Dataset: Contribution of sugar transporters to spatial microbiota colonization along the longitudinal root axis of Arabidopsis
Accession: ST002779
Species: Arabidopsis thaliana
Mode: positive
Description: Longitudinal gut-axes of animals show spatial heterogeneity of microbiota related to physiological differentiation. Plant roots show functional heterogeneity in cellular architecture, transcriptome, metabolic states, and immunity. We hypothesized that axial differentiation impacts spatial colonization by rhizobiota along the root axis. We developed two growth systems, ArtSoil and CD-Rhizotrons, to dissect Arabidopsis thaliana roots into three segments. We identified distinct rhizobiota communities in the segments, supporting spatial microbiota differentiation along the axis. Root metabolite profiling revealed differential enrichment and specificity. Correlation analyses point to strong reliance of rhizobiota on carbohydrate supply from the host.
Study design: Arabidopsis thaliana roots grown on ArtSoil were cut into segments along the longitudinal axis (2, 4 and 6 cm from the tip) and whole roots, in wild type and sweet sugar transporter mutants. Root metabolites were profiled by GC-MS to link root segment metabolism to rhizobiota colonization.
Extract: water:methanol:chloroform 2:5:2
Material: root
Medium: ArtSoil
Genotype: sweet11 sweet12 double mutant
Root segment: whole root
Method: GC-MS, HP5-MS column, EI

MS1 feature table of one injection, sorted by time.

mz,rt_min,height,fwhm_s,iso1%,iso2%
155.1,14.82,7.1e3,3,-,-
363.1,14.82,2.4e3,1,-,-
185.0,14.82,2.2e3,3,-,-
254.1,14.82,8.9e3,2,30,-
303.1,14.82,7.0e3,2,33,-
406.1,14.82,2.9e3,2,41,15
242.0,14.86,8.9e3,2,-,-
389.1,14.86,6.5e3,2,35,19
316.1,14.86,5.9e3,2,-,-
298.1,14.86,3.5e3,2,-,-
299.2,14.88,1.2e4,2,-,-
132.0,14.88,5.4e3,4,-,-
210.1,14.90,5.5e3,2,24,-
294.1,14.90,4.1e3,2,-,-
116.0,14.90,5.6e3,2,-,-
232.1,14.90,5.6e3,2,-,-
324.1,14.90,4.9e3,2,-,-
228.1,14.90,3.2e3,2,-,-
263.1,14.90,2.7e3,2,-,-
106.0,14.90,2.7e3,2,-,-
293.1,14.90,1.1e4,2,-,-
101.0,14.90,9.6e3,2,-,-
145.0,14.90,8.3e3,2,-,-
175.0,14.90,7.5e3,2,-,-
169.0,14.90,6.6e3,2,-,-
246.1,14.90,6.2e3,2,-,-
242.1,14.90,5.8e3,2,-,-
247.1,14.90,5.8e3,2,-,-
259.1,14.90,3.8e3,2,-,-
342.1,14.90,3.5e3,2,-,-
97.0,14.90,3.4e3,3,-,-
128.0,14.90,3.0e3,3,-,-
87.0,14.90,2.9e3,2,-,-
250.0,14.90,2.6e3,2,-,-
141.0,14.90,2.4e3,2,-,-
144.0,14.90,2.3e3,3,-,-
251.0,14.90,2.3e3,2,-,-
201.1,14.91,1.9e4,2,-,-
130.0,14.91,1.5e4,2,-,-
100.0,14.91,1.5e4,2,-,-
163.0,14.91,1.5e4,2,20,-
190.1,14.91,1.4e4,2,-,-
221.1,14.91,1.4e4,2,-,-
177.1,14.91,1.3e4,2,-,-
234.1,14.91,1.2e4,2,-,-
278.1,14.91,1.1e4,2,-,-
143.0,14.91,1.1e4,2,-,-
214.1,14.91,1.1e4,2,-,-
268.1,14.91,1.0e4,2,-,-
203.1,14.91,9.3e3,2,-,-
300.1,14.91,8.3e3,3,31,-
337.1,14.91,8.1e3,2,29,16
172.1,14.91,7.4e3,2,-,-
243.1,14.91,7.2e3,3,-,-
173.0,14.91,6.6e3,2,-,-
83.0,14.91,6.1e3,2,-,-
244.1,14.91,5.8e3,2,-,-
279.1,14.91,5.4e3,2,-,-
269.1,14.91,4.9e3,2,-,-
222.1,14.91,4.2e3,2,-,-
344.1,14.91,3.8e3,2,-,-
262.1,14.91,3.8e3,2,-,-
374.1,14.91,3.4e3,2,36,-
114.0,14.91,3.3e3,2,-,-
142.0,14.91,3.1e3,3,-,-
113.0,14.91,2.9e3,3,-,-
155.0,14.91,2.8e3,3,-,-
209.0,14.91,2.7e3,2,-,-
276.1,14.91,2.6e3,2,-,-
96.0,14.91,2.5e3,3,-,-
88.0,14.91,2.4e3,2,-,-
151.0,14.91,2.4e3,2,-,-
182.0,14.91,2.3e3,2,-,-
390.2,14.91,2.2e3,2,-,-
358.1,14.91,2.1e3,2,-,-
274.1,14.91,1.0e4,2,-,-
376.2,14.91,9.4e3,2,31,15
306.1,14.91,9.3e3,2,-,-
186.1,14.91,8.8e3,2,-,-
102.1,14.91,6.7e3,2,-,-
273.1,14.91,6.1e3,2,-,-
245.1,14.91,5.8e3,2,-,-
216.1,14.91,5.7e3,2,-,-
215.1,14.91,4.6e3,2,-,-
115.0,14.91,4.6e3,2,-,-
302.1,14.91,4.4e3,2,-,-
188.1,14.91,4.4e3,3,-,-
365.2,14.91,4.2e3,2,-,-
332.1,14.91,4.1e3,2,-,-
347.1,14.91,4.0e3,2,-,-
275.1,14.91,4.0e3,2,-,-
270.1,14.91,3.9e3,2,-,-
304.1,14.91,3.4e3,2,-,-
178.0,14.91,3.3e3,2,-,-
187.1,14.91,3.3e3,2,-,-
333.1,14.91,3.2e3,2,-,-
200.0,14.91,2.6e3,2,-,-
223.0,14.91,2.6e3,2,-,-
265.0,14.91,2.5e3,2,-,-
364.1,14.91,2.5e3,2,-,-
260.1,14.91,2.5e3,2,-,-
464.2,14.91,2.7e3,2,-,-
480.2,14.91,2.2e3,2,49,26
202.1,14.92,8.7e3,3,-,-
328.1,14.93,4.5e3,2,33,-
179.1,14.95,1.1e4,2,-,-
355.1,14.95,2.7e3,2,-,-
382.2,14.95,4.1e3,2,34,18
180.0,14.95,2.7e3,2,-,-
354.2,14.95,6.0e3,2,-,-
245.1,14.96,5.2e3,2,-,-
390.1,14.97,2.8e3,2,40,19
246.1,14.97,2.3e3,2,-,-
299.2,14.97,4.0e3,2,-,-
117.0,15.01,8.4e3,2,-,-
244.1,15.01,1.6e4,2,-,-
205.1,15.01,1.8e4,2,20,-
319.1,15.02,1.3e4,2,30,15
307.1,15.02,2.8e3,2,-,-
231.1,15.07,3.9e3,2,-,-
188.1,15.07,3.9e3,3,-,-
330.0,15.07,2.4e3,2,-,-
462.2,15.07,5.0e3,2,37,-
346.1,15.07,3.8e3,3,-,-
160.0,15.08,4.6e3,2,-,-
307.1,15.08,3.2e3,2,-,-
229.0,15.08,2.7e3,2,-,-
319.2,15.08,9.4e3,2,35,16
189.0,15.08,4.2e3,4,-,-
143.0,15.08,4.2e3,4,-,-
331.1,15.09,4.8e3,3,-,-
89.0,15.09,3.6e3,4,-,-
305.1,15.09,3.4e3,4,-,-
334.1,15.09,1.1e4,2,28,-
133.0,15.09,8.7e3,3,-,-
142.0,15.09,2.8e3,3,-,-
117.0,15.09,1.5e4,2,16,14
259.1,15.09,4.9e3,2,-,-
449.2,15.09,4.7e3,2,-,-
215.1,15.09,4.1e3,2,-,-
304.1,15.09,4.0e3,2,-,-
303.1,15.09,3.6e3,2,-,-
359.1,15.10,7.8e3,2,-,-
345.1,15.10,5.7e3,2,-,-
361.1,15.10,4.3e3,2,-,-
360.1,15.10,3.2e3,4,-,-
260.0,15.10,3.0e3,3,-,-
258.0,15.10,2.6e3,3,-,-
232.0,15.10,2.2e3,3,-,-
419.1,15.10,2.1e3,2,-,-
257.1,15.10,2.1e3,3,-,-
355.0,15.13,2.8e3,2,-,-
341.0,15.13,2.4e3,2,-,-
281.0,15.13,7.1e3,2,29,20
221.1,15.13,5.0e3,4,26,-
450.2,15.13,4.7e3,4,44,29
429.1,15.13,3.0e3,2,40,-
503.1,15.13,2.9e3,2,-,-
332.1,15.17,3.1e3,3,-,-
157.0,15.17,2.5e3,2,-,-
204.1,15.17,7.0e3,2,-,-
243.1,15.17,3.1e3,2,-,-
271.0,15.17,2.2e3,2,-,-
361.2,15.17,9.8e3,2,30,19
129.0,15.17,4.5e3,3,-,-
169.0,15.17,3.4e3,2,-,-
170.0,15.17,2.3e3,2,-,-
319.1,15.18,2.7e3,3,-,-
331.1,15.24,4.5e3,3,-,-
71.1,15.27,6.6e3,2,-,-
85.1,15.27,4.9e3,2,-,-
99.1,15.27,2.9e3,3,-,-
227.1,15.29,6.0e3,2,-,-
246.1,15.29,2.8e3,2,28,13
353.1,15.29,3.6e3,1,17,18
333.1,15.33,7.2e3,2,35,-
292.1,15.33,6.5e3,3,-,-
293.1,15.33,3.1e3,2,-,-
159.0,15.33,2.6e3,2,-,-
247.0,15.33,2.2e3,2,-,-
361.2,15.33,1.7e4,2,37,15
243.1,15.33,1.3e4,2,-,-
169.0,15.33,9.9e3,2,-,-
143.0,15.33,9.3e3,2,-,-
221.1,15.33,8.5e3,2,-,-
271.1,15.33,7.5e3,2,30,24
130.0,15.33,7.1e3,2,-,-
306.1,15.33,6.5e3,2,-,-
101.0,15.33,5.8e3,2,-,-
332.1,15.33,5.7e3,2,-,-
145.0,15.33,4.7e3,2,-,-
244.1,15.33,4.6e3,2,-,-
134.0,15.33,4.4e3,3,-,-
116.0,15.33,4.4e3,2,-,-
170.0,15.33,3.8e3,2,-,-
113.0,15.33,3.6e3,2,-,-
161.1,15.33,3.4e3,2,-,-
215.0,15.33,3.3e3,2,-,-
303.1,15.33,3.1e3,2,-,-
393.1,15.33,3.0e3,2,-,-
